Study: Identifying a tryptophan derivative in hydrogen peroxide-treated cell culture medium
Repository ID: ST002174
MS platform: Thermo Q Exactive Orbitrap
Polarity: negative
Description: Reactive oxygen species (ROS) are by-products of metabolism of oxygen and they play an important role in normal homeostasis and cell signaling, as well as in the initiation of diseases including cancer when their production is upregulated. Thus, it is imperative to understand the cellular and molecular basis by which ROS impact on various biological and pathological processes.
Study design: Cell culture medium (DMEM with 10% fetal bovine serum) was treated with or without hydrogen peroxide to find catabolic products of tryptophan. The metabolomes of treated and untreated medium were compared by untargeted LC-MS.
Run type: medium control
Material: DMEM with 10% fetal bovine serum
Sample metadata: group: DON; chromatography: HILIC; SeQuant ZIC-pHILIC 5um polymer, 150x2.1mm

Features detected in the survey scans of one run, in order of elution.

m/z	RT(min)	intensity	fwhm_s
188.8910	24.85	3.3e5	27
228.9964	24.85	2.5e5	28
344.8774	24.85	2.4e5	35
122.9416	24.85	2.1e5	33
166.9168	24.85	1.8e5	31
262.9074	24.99	2.0e5	15
106.0399	25.01	3.1e5	5
101.0030	25.01	2.6e5	14
222.9145	25.01	2.4e5	31
180.9574	25.07	1.9e5	21
156.9422	25.09	4.5e5	29
100.9664	25.09	2.0e5	15
105.9349	25.11	1.9e5	294
146.9650	25.41	2.2e5	21
172.9572	25.45	3.2e5	26
204.9128	25.52	2.7e5	14
220.8868	25.74	6.0e5	29
182.9306	25.74	4.4e5	27
138.9405	25.74	3.7e5	28
116.9584	25.76	7.7e6	24
160.9484	25.76	3.5e6	24
95.9845	25.76	1.4e6	24
139.9745	25.76	1.3e6	22
198.9046	25.76	1.1e6	18
172.9163	25.76	2.7e5	29
236.8609	25.79	9.5e5	18
72.9686	25.79	8.8e5	24
154.9145	25.79	4.7e5	18
146.9651	26.29	1.9e5	80
74.9927	26.77	2.3e5	103
106.0400	28.37	1.9e5	25
